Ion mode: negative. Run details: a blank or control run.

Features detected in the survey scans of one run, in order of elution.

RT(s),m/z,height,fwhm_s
1327,298.863,1.9e4,11
1329,125.003,2.8e4,15
1329,207.015,2.5e4,33
1329,76.987,2.3e4,15
1329,173.968,2.2e4,71
1329,396.302,2.1e4,13
1329,214.188,1.6e4,11
1331,212.949,3.3e4,99
1331,198.948,2.4e4,131
1331,164.938,2.4e4,26
1331,140.977,2.3e4,22
1331,169.909,2.0e4,22
1333,122.034,1.4e5,72
1333,125.034,1.3e5,105
1333,124.050,6.7e4,112
1333,112.050,6.0e4,396
1333,164.045,5.6e4,46
1333,189.077,3.6e4,74
1333,71.012,3.2e4,114
1333,154.061,3.0e4,37
1333,343.993,2.9e4,133
1333,156.040,2.7e4,30
1333,205.071,2.6e4,20
1333,152.970,2.5e4,50
1333,81.044,2.5e4,41
1333,167.045,2.3e4,72
1333,172.061,2.0e4,17
1333,94.003,2.0e4,32
1333,238.127,1.8e4,20
1335,149.045,5.5e4,82
1335,112.002,5.2e4,15
1335,232.948,4.0e4,174
1335,123.007,2.3e4,15
1338,154.958,1.3e5,290
1338,166.039,2.2e4,24
1338,167.117,1.8e4,18
1340,148.050,1.4e5,80
1340,139.050,6.0e4,199
1340,150.066,4.7e4,125
1340,187.060,4.2e4,46
1340,130.040,3.3e4,35
1340,146.034,3.1e4,76
1340,236.172,2.5e4,22
1340,168.065,2.5e4,35
1340,116.024,2.4e4,33
1340,104.034,2.3e4,20
1340,118.050,2.2e4,26
1340,163.039,2.0e4,33
1340,180.065,1.7e4,26
1342,179.055,5.4e4,229
1342,141.065,2.8e4,76
1342,156.907,2.1e4,48
1344,254.918,1.2e5,336
1344,197.153,2.5e4,33
1344,184.096,2.1e4,37
1346,78.958,2.9e4,48
1346,213.076,2.5e4,42
1346,246.929,2.5e4,63
1346,177.012,1.9e4,15
1348,129.029,6.3e4,288
1348,115.002,5.9e4,193
1348,115.013,3.3e4,148
1348,147.066,2.7e4,44
1348,147.029,2.6e4,22
1348,141.936,2.4e4,24
1348,358.836,2.1e4,20
1351,235.939,8.5e4,18
1351,91.029,6.2e4,56
1351,143.914,5.9e4,57
1351,114.933,3.8e4,54
1351,232.036,2.3e4,20
1351,156.040,2.2e4,13
1351,279.232,1.9e4,41
1351,128.045,1.8e4,20
1353,194.904,9.8e4,44
1353,117.927,7.7e4,39
1353,240.870,2.8e4,48
1353,237.870,2.6e4,13
1353,129.065,2.4e4,17
1353,238.869,2.2e4,31
1353,88.987,2.1e4,15
1353,130.962,2.1e4,28
1353,195.904,1.9e4,26
1355,129.949,2.1e4,50
1355,132.983,2.0e4,39
1355,132.942,1.9e4,26
1357,123.945,4.7e4,202
1357,268.070,3.2e4,174
1357,133.039,3.1e4,144
1359,112.002,5.3e4,22
1359,148.960,4.8e4,72
1359,97.039,4.5e4,30
1359,137.045,2.4e4,22
1359,180.040,2.1e4,15
1359,138.942,2.0e4,41
1362,112.022,2.1e4,22
1364,164.081,2.3e4,20
1364,129.018,2.1e4,15
1364,252.943,2.1e4,13
1364,169.909,2.0e4,17
